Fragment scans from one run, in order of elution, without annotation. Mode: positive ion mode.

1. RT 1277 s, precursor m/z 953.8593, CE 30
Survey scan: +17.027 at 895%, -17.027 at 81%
[641.5498,1.00],
[631.5690,0.59],
[109.1014,0.21],
[135.1167,0.17],
[121.1017,0.17],
[669.5872,0.15],
[289.2541,0.15],
[353.3034,0.12],
[335.9697,0.11],
[367.7924,0.11]

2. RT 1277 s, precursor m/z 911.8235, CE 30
[126.7895,1.00],
[400.2269,0.99]

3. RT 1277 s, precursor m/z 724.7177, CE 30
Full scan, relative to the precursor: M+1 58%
[83.0857,1.00],
[647.6611,0.88],
[242.0622,0.85],
[543.4415,0.82],
[303.8757,0.81],
[681.6092,0.79],
[114.8640,0.71],
[349.1519,0.69]

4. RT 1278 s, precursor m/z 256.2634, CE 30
[256.2639,1.00],
[194.0093,0.18],
[135.0951,0.11],
[195.9928,0.09]

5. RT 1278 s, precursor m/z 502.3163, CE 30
[88.1119,1.00],
[102.1275,0.16],
[53.7034,0.11],
[75.7867,0.09]

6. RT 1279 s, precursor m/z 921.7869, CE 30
[921.7855,1.00],
[625.5164,0.11],
[619.5620,0.09],
[639.5334,0.07],
[607.5435,0.06],
[724.4338,0.05],
[605.5455,0.05],
[688.2255,0.05],
[153.0356,0.04]

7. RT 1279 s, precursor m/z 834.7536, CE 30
[549.4898,1.00],
[547.4722,0.65],
[360.0801,0.42],
[184.8505,0.39],
[115.9928,0.33]

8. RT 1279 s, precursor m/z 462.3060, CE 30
[88.1121,1.00],
[102.1273,0.59],
[355.9662,0.34],
[389.9435,0.33],
[92.0980,0.31],
[65.0357,0.29]

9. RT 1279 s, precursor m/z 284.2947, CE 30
[284.2962,1.00],
[274.3001,0.17],
[57.3815,0.15],
[51.3131,0.15],
[273.3229,0.15],
[57.1381,0.14],
[67.4426,0.14]

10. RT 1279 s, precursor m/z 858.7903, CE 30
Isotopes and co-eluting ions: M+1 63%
[609.1915,1.00],
[226.4143,0.91],
[103.8065,0.90],
[333.1183,0.88],
[347.4395,0.87],
[122.4710,0.85],
[96.6151,0.76]

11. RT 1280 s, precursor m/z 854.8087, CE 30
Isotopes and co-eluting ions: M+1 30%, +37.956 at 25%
[95.0853,1.00],
[568.5258,0.83],
[567.5280,0.70],
[819.4244,0.45]

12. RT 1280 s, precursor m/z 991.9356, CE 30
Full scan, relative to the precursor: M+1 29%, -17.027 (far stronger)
[357.0069,1.00],
[685.1175,0.94],
[122.8789,0.94],
[185.7168,0.81]

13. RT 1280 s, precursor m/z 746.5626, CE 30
[89.0597,1.00],
[133.0860,0.88],
[177.1128,0.28],
[87.0441,0.22]

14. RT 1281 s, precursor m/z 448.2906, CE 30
[88.1120,1.00],
[102.1279,0.39],
[112.6497,0.38],
[51.2579,0.35],
[53.1965,0.35],
[61.9855,0.33]

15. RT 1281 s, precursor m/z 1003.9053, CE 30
[521.7922,1.00],
[326.6531,0.94],
[196.0935,0.93],
[656.6034,0.91],
[330.6524,0.90],
[740.8821,0.89],
[448.5424,0.87],
[657.7203,0.87],
[231.9152,0.85],
[180.0962,0.83]

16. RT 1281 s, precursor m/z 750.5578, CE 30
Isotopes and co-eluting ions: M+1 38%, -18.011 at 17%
[88.1119,1.00],
[721.1195,0.03],
[97.0459,0.03],
[123.8342,0.03],
[664.8843,0.03]

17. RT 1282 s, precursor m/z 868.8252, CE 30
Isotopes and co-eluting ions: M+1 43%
[581.5430,1.00],
[580.5366,0.94],
[579.5433,0.31],
[609.5727,0.30],
[95.0856,0.19],
[739.2578,0.18],
[469.8783,0.18],
[709.1950,0.17],
[381.8296,0.17],
[864.0444,0.17]

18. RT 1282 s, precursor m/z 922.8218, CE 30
[604.5381,1.00],
[626.5201,0.95],
[212.1125,0.60],
[102.1272,0.47],
[625.5179,0.46],
[686.3408,0.45],
[320.9336,0.44],
[260.2163,0.43],
[458.4868,0.41],
[143.1436,0.40]

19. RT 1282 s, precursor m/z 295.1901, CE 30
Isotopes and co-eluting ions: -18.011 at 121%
[60.2077,1.00],
[263.6722,0.97],
[73.4290,0.93],
[59.4844,0.92],
[53.1693,0.88],
[56.0268,0.87]

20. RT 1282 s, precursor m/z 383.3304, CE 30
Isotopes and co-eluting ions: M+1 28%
[383.3327,1.00],
[89.0493,0.19],
[107.6643,0.17],
[157.1396,0.16],
[54.1985,0.16],
[74.2747,0.15]

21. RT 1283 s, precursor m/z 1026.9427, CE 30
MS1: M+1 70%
[215.1889,1.00],
[108.8653,0.99],
[658.9175,0.96],
[128.1889,0.87]

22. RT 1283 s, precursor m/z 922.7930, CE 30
[922.7921,1.00],
[604.5428,0.11],
[620.5706,0.08],
[838.5291,0.08],
[192.0284,0.07],
[342.1545,0.07],
[490.3851,0.07]

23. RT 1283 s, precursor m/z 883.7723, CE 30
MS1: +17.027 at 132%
[883.7725,1.00],
[129.8162,0.12],
[818.5394,0.11],
[102.5423,0.10],
[175.4568,0.10]

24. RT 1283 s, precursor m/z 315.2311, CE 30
[88.1117,1.00],
[71.0295,0.18],
[200.2406,0.17],
[51.9095,0.16]

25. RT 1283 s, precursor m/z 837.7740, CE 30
[293.4189,1.00],
[114.2485,0.98],
[288.7254,0.86],
[194.8605,0.82],
[182.2866,0.81],
[113.8222,0.74]

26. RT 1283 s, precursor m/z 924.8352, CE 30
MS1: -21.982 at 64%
[639.5377,1.00],
[725.9330,0.35],
[124.1310,0.32]

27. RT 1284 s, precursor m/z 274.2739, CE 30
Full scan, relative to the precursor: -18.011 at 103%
[274.2748,1.00],
[128.7136,0.13],
[106.3258,0.13],
[51.7831,0.13],
[179.8129,0.12]

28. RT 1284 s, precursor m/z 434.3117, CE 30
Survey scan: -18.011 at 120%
[88.1120,1.00],
[102.1276,0.35],
[305.7206,0.35],
[90.8194,0.35]

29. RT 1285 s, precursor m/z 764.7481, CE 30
[102.1275,1.00],
[97.1012,0.03],
[687.6991,0.03],
[83.0856,0.02],
[85.1008,0.02]

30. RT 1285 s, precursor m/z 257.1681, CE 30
[257.1671,1.00],
[88.1120,0.13],
[93.0118,0.11]

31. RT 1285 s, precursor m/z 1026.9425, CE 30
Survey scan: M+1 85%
[116.1430,1.00],
[134.8624,0.88],
[274.1651,0.83],
[306.7625,0.82],
[705.6046,0.82],
[189.9667,0.76],
[239.9947,0.71]

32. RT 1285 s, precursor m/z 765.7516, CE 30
[102.1274,1.00],
[103.1311,0.22],
[85.9042,0.04],
[234.9008,0.04]

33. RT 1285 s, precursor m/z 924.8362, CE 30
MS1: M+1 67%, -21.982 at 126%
[640.5402,1.00],
[165.1340,0.71],
[771.0499,0.69],
[134.8394,0.65],
[350.0048,0.61],
[519.0206,0.59]

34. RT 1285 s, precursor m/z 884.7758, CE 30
[299.3568,1.00],
[784.9564,0.92],
[94.9894,0.91],
[271.2458,0.90],
[613.5302,0.84]

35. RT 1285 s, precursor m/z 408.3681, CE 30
[195.1240,1.00],
[146.8238,0.99],
[132.8960,0.93],
[297.7228,0.84],
[178.9906,0.81]

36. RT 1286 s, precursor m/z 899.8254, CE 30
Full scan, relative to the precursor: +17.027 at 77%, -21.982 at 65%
[589.5248,1.00],
[97.1013,0.73],
[121.1022,0.72],
[614.5275,0.69],
[538.3448,0.63],
[161.1492,0.62],
[302.2273,0.54],
[224.2391,0.53],
[304.7334,0.53]

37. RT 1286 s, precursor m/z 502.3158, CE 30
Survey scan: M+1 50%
[88.1118,1.00],
[102.1275,0.21],
[180.4923,0.11],
[103.2850,0.09],
[113.5140,0.09],
[60.7210,0.09],
[183.6239,0.09],
[98.9925,0.09]

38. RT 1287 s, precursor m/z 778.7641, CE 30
[778.7590,1.00],
[116.1436,0.85],
[283.2630,0.38],
[116.1334,0.26],
[86.9321,0.22],
[94.8784,0.22],
[418.4137,0.22],
[90.0564,0.21],
[180.0882,0.21],
[221.9445,0.19]

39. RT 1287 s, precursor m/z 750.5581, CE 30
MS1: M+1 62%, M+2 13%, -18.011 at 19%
[88.1119,1.00],
[102.8613,0.04],
[563.5354,0.04],
[89.0047,0.03],
[151.0376,0.03],
[110.1216,0.03]

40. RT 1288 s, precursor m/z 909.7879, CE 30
[909.7945,1.00],
[621.5729,0.73],
[95.0853,0.54],
[622.5758,0.53],
[608.5702,0.52],
[609.5776,0.44],
[109.1013,0.41],
[607.5591,0.38],
[566.5132,0.34],
[649.6098,0.33]

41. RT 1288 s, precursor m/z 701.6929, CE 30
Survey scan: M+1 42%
[89.0595,1.00],
[133.0859,0.65],
[177.1107,0.34],
[487.5653,0.27],
[540.3531,0.26],
[74.9301,0.26]

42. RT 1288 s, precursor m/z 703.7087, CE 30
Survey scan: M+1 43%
[133.0859,1.00],
[89.0597,0.98],
[591.1168,0.52],
[152.1827,0.40],
[368.2567,0.39]

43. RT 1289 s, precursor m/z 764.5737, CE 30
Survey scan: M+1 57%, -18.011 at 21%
[102.1275,1.00],
[401.6615,0.02]

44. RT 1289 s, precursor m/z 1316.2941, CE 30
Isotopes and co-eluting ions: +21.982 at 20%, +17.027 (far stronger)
[369.3513,1.00],
[1179.8867,0.29],
[138.8925,0.27],
[567.2665,0.27],
[256.7969,0.25]

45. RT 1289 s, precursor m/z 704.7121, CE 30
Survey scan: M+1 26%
[532.9856,1.00],
[83.8688,0.77],
[78.9244,0.74],
[128.9257,0.71],
[632.6062,0.70],
[565.3257,0.70],
[138.9535,0.67]

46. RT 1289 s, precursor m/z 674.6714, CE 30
[369.3523,1.00],
[147.7030,0.24],
[206.9870,0.23],
[188.2450,0.23],
[82.2012,0.22],
[128.7164,0.19]

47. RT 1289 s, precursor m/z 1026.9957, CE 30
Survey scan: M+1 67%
[369.3503,1.00],
[122.7221,0.66]

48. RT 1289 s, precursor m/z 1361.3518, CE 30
[297.8468,1.00],
[901.8660,0.97],
[988.4211,0.81],
[722.4364,0.76],
[327.2739,0.73]

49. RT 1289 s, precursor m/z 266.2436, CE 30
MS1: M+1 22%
[102.1275,1.00],
[232.6215,0.05],
[51.0642,0.04],
[55.2818,0.04],
[72.0940,0.04]

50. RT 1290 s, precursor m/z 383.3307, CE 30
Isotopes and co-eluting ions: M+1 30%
[383.3316,1.00],
[376.1166,0.18],
[169.8433,0.17],
[247.2427,0.16]

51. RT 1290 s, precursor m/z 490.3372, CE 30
[88.1121,1.00],
[102.1274,0.65],
[411.0849,0.39],
[176.1189,0.34],
[362.8854,0.33],
[196.9790,0.33]

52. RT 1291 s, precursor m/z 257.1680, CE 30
[257.1673,1.00],
[217.1104,0.08]

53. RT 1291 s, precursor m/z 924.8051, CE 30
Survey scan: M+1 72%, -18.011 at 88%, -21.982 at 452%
[924.8077,1.00],
[187.3510,0.10],
[534.8431,0.10],
[132.5120,0.10],
[109.6378,0.10],
[229.5740,0.09]

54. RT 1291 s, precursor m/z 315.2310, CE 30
[88.1120,1.00],
[222.1119,0.25],
[66.0689,0.24],
[90.4415,0.24]

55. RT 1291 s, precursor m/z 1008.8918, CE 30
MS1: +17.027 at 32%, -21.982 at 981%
[689.6412,1.00],
[237.3992,0.45],
[267.2160,0.37]

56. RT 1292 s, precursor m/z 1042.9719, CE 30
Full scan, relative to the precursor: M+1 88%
[658.5851,1.00],
[159.5096,0.84],
[250.9512,0.83],
[262.3610,0.79]

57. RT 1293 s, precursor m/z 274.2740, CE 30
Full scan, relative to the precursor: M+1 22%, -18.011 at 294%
[274.2738,1.00],
[102.6721,0.13],
[69.6029,0.11],
[56.6405,0.11]

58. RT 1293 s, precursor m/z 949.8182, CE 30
[949.8174,1.00],
[649.6069,0.62],
[648.6024,0.41],
[650.6082,0.35],
[109.1008,0.25],
[605.5449,0.21],
[653.5522,0.18],
[631.5756,0.16],
[635.5901,0.14],
[634.5829,0.14]

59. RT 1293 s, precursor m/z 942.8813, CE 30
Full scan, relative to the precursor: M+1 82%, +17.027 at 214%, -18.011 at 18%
[628.2050,1.00],
[812.4075,0.99],
[156.9186,0.91],
[147.9751,0.90],
[695.7173,0.87],
[567.5229,0.83],
[213.0966,0.81]

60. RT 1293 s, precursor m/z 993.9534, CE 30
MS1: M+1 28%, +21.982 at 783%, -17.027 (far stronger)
[153.5211,1.00],
[135.4576,1.00],
[508.1798,0.89],
[188.9709,0.89]

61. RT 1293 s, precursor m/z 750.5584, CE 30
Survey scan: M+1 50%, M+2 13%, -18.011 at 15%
[88.1119,1.00],
[526.9291,0.02]

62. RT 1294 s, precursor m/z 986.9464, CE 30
[687.6227,1.00],
[109.1015,0.75],
[628.5227,0.66],
[793.1343,0.65],
[266.9514,0.55],
[107.0848,0.53],
[311.1415,0.50]

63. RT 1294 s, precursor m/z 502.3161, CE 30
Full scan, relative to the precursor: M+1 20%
[88.1119,1.00],
[102.1279,0.11],
[192.5953,0.10],
[137.4576,0.09],
[88.9111,0.09],
[175.5958,0.09]

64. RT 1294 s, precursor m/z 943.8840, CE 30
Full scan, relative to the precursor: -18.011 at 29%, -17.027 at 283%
[631.5654,1.00],
[109.1013,0.10],
[603.5355,0.06],
[279.2675,0.06],
[659.5970,0.06],
[107.0854,0.04],
[353.3029,0.04],
[135.1168,0.03],
[261.2579,0.03],
[123.1165,0.03]

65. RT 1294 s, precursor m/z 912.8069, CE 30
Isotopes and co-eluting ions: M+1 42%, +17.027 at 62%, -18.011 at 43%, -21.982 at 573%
[912.8035,1.00],
[284.9419,0.18],
[278.9684,0.17]

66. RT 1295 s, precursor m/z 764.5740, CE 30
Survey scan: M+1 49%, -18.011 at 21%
[102.1275,1.00],
[101.1111,0.02],
[404.1296,0.02]

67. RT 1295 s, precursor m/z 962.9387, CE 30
[102.1276,1.00],
[321.4524,0.43],
[200.4509,0.42],
[367.5967,0.38],
[145.5610,0.37],
[174.3757,0.36],
[107.5742,0.34]

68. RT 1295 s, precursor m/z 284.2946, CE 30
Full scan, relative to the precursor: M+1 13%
[284.2951,1.00],
[71.3336,0.11],
[99.8376,0.11],
[51.4385,0.10],
[243.7702,0.10],
[167.7962,0.09]

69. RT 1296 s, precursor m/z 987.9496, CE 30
[688.6320,1.00],
[133.1658,0.50],
[389.9651,0.44],
[175.1834,0.37]

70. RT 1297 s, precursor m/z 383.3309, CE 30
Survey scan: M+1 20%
[383.3292,1.00],
[115.2145,0.15],
[88.1116,0.12],
[73.5804,0.12],
[56.3702,0.12],
[54.0271,0.12]

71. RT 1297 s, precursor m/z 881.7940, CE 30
[881.7855,1.00],
[580.5363,0.17],
[608.5697,0.16],
[579.5314,0.13],
[439.1645,0.11],
[312.8560,0.10],
[233.0113,0.09],
[248.7655,0.09],
[231.2272,0.08],
[404.9983,0.08]

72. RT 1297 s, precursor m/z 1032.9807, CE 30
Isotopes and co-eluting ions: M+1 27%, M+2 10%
[650.8871,1.00],
[333.4607,0.99],
[720.9702,0.98],
[384.0685,0.96]

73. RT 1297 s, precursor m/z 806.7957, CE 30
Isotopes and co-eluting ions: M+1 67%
[806.7983,1.00],
[311.2957,0.41],
[283.2629,0.31],
[245.7245,0.18],
[591.0036,0.15],
[181.9396,0.15]

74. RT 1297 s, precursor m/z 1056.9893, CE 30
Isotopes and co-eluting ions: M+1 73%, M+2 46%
[251.8499,1.00],
[319.7038,0.92],
[510.5903,0.92],
[284.2716,0.90]

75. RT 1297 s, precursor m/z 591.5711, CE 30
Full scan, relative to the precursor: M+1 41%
[71.0854,1.00],
[85.1013,0.48],
[73.0104,0.33],
[126.8948,0.33],
[374.6660,0.32],
[586.7059,0.29],
[318.9961,0.26]

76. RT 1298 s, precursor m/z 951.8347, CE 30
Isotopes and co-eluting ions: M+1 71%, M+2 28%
[951.8337,1.00],
[669.5886,0.05],
[683.5983,0.05],
[661.6143,0.04],
[868.8054,0.03],
[655.5623,0.03],
[316.3291,0.03],
[845.4896,0.03],
[293.9451,0.03],
[182.8700,0.03]

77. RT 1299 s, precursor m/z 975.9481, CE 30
[102.1274,1.00],
[661.6099,0.28],
[676.6319,0.27],
[678.6384,0.25],
[660.6001,0.24],
[516.2480,0.21],
[370.4050,0.21],
[332.2740,0.21],
[109.9958,0.18],
[156.9245,0.18]

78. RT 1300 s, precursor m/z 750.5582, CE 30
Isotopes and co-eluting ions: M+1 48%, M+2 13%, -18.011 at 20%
[88.1119,1.00],
[408.3856,0.03],
[487.1014,0.02],
[144.0524,0.02],
[267.0537,0.02],
[480.5776,0.02],
[204.1612,0.02]

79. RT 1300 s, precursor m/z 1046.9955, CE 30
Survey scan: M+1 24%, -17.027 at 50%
[391.9877,1.00],
[314.2868,0.88],
[109.9075,0.88],
[263.7274,0.82],
[224.9799,0.81]

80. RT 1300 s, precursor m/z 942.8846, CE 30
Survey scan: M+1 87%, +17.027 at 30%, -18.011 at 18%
[653.4720,1.00],
[134.0274,0.92],
[737.0826,0.83]

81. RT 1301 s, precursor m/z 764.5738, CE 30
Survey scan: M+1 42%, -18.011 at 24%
[102.1275,1.00],
[243.0646,0.02],
[422.8705,0.02]

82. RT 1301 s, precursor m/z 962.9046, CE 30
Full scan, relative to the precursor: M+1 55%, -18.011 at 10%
[663.6122,1.00],
[109.1009,0.89],
[650.6064,0.86],
[620.5678,0.72]

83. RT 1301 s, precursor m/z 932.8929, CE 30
[647.5969,1.00],
[619.5683,0.89],
[633.5833,0.38],
[575.5048,0.38],
[603.5343,0.30],
[109.1010,0.28],
[631.5585,0.22],
[121.1017,0.19],
[618.5573,0.18],
[620.5721,0.16]

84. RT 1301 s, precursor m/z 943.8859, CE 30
[631.5618,1.00],
[271.8246,0.86],
[758.6108,0.84],
[761.1965,0.71],
[870.1180,0.65]

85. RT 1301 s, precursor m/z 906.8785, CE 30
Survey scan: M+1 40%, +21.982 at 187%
[607.5803,1.00],
[95.0857,0.73],
[619.5583,0.69],
[593.5554,0.66],
[621.5780,0.62],
[606.5732,0.61],
[97.1009,0.45],
[191.8448,0.41],
[109.1023,0.37],
[620.5571,0.37]

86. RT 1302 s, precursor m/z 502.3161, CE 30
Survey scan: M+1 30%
[88.1120,1.00],
[236.7882,0.16],
[89.3398,0.15],
[104.7278,0.15],
[54.6891,0.13],
[80.8338,0.13],
[88.4241,0.13]

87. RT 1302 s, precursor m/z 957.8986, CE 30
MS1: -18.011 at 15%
[713.6795,1.00],
[118.8569,0.97],
[295.7183,0.92],
[327.1870,0.86],
[187.9494,0.81],
[310.6678,0.75]

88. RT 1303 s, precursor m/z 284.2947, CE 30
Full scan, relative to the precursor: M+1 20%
[284.2955,1.00],
[75.0959,0.11],
[171.5618,0.10],
[63.8080,0.10],
[90.2112,0.09]

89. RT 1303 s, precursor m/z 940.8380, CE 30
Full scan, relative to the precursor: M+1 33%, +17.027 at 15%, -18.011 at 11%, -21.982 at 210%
[940.8373,1.00],
[343.1813,0.12],
[109.5613,0.12],
[125.7518,0.10]

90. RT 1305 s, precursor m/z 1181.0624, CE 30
[349.2735,1.00],
[889.7770,0.77],
[443.8866,0.63],
[159.4142,0.62]

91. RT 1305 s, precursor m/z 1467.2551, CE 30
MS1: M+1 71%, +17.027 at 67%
[1159.5994,1.00],
[257.5666,0.94],
[997.8573,0.92],
[198.2180,0.85]

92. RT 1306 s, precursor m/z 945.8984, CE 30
[632.5896,1.00],
[220.1097,0.93],
[313.2152,0.87],
[173.4711,0.84]

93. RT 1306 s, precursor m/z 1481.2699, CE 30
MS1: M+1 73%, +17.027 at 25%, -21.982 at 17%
[575.5016,1.00],
[589.5199,0.61],
[426.1004,0.40],
[521.0704,0.39]

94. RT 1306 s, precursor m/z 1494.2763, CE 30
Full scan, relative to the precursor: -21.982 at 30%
[589.5195,1.00],
[575.5011,0.63],
[994.4828,0.42],
[335.1732,0.40],
[633.9321,0.38],
[268.1907,0.36],
[603.5300,0.35],
[257.7334,0.35]

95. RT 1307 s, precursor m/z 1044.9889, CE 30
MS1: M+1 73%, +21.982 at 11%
[166.7858,1.00],
[339.6344,0.86]

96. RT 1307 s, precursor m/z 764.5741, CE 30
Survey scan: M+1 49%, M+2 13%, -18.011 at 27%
[102.1275,1.00],
[386.8096,0.03],
[84.0256,0.02],
[181.8655,0.02]

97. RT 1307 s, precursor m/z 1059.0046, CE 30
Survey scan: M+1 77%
[784.4259,1.00],
[709.1644,0.94],
[235.7615,0.86],
[131.2241,0.85]

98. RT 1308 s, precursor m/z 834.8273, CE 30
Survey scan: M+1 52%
[834.8254,1.00],
[311.2942,0.53],
[549.4915,0.29],
[283.2642,0.24],
[550.5583,0.17],
[575.5065,0.16],
[827.8516,0.11],
[120.9221,0.11]

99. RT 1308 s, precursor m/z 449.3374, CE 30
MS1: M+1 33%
[59.0605,1.00],
[437.2352,0.29],
[73.0981,0.26],
[115.4609,0.24]

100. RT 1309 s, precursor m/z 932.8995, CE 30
[647.6011,1.00],
[619.5679,0.60],
[631.5636,0.41],
[633.5823,0.40]

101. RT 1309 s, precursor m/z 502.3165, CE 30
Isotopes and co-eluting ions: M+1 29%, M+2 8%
[88.1120,1.00],
[288.1868,0.16],
[148.8838,0.15],
[90.0164,0.15]

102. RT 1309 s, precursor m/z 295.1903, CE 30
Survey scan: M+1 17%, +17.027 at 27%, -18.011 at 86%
[69.5831,1.00],
[136.3707,0.94],
[234.2376,0.94],
[218.5473,0.91]

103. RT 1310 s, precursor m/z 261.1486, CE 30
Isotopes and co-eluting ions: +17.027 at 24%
[52.0703,1.00],
[256.1822,0.82],
[85.9088,0.72]

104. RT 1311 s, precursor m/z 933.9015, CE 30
[550.3591,1.00],
[648.6014,0.98],
[206.9928,0.98],
[514.5952,0.96],
[379.2509,0.89]

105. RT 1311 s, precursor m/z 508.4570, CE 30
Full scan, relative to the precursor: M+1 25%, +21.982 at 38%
[88.1119,1.00],
[237.2431,0.20],
[81.9237,0.20],
[56.8211,0.19]

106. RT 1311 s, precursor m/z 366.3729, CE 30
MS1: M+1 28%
[366.3755,1.00],
[88.1126,0.55],
[122.4269,0.52],
[54.5616,0.47],
[63.4978,0.47],
[90.5981,0.47],
[137.8027,0.44]

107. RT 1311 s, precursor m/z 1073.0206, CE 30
[196.2638,1.00],
[382.4094,0.94],
[116.6402,0.88]

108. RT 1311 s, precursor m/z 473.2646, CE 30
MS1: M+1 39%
[59.0603,1.00],
[102.1272,0.68],
[462.4781,0.37]

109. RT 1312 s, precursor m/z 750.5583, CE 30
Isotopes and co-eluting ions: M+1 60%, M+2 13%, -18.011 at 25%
[88.1119,1.00],
[601.4300,0.03],
[213.1905,0.02],
[124.0574,0.02],
[120.8666,0.02]

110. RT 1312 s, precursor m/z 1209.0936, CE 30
[889.7701,1.00],
[662.8527,0.94],
[218.9495,0.93]

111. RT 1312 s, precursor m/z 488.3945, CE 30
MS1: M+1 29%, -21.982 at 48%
[102.1278,1.00],
[176.2110,0.87],
[214.0819,0.76],
[266.8456,0.73]

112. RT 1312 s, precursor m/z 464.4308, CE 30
[74.0963,1.00],
[88.1121,0.21],
[167.0742,0.05],
[116.9131,0.05]

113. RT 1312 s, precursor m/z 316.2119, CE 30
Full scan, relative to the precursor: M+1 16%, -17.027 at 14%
[316.2144,1.00],
[54.8234,0.94],
[159.5785,0.92],
[72.5480,0.86],
[81.6990,0.84],
[55.9905,0.83],
[50.5664,0.75],
[153.9353,0.74]

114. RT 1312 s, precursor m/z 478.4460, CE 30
[88.1119,1.00]

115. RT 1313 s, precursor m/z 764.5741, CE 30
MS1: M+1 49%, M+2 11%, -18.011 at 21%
[102.1275,1.00],
[542.1022,0.02],
[133.0805,0.02],
[239.5992,0.02]

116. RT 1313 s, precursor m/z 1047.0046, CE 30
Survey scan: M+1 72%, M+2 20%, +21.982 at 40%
[177.3431,1.00],
[503.8925,0.91],
[272.8388,0.87],
[550.7232,0.86],
[132.2529,0.81],
[186.4730,0.80],
[311.4912,0.80]

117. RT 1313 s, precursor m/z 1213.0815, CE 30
[149.1332,1.00],
[172.7394,0.84],
[566.7313,0.74]

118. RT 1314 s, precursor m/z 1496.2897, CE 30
[186.4838,1.00],
[156.8492,0.99],
[190.0538,0.88],
[289.4173,0.83],
[151.6121,0.83]

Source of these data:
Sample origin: Caenorhabditis elegans
MS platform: Thermo Orbitrap ID-X Tribrid
Time: day 1 adult
Material: whole worms (day 1 adults)
Method: positive mode lipidomics, C18
Medium: NGM plates with OP50, 51 mM NaCl
Genotype: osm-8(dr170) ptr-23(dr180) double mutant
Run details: sample source: C.Elegans tissue
Data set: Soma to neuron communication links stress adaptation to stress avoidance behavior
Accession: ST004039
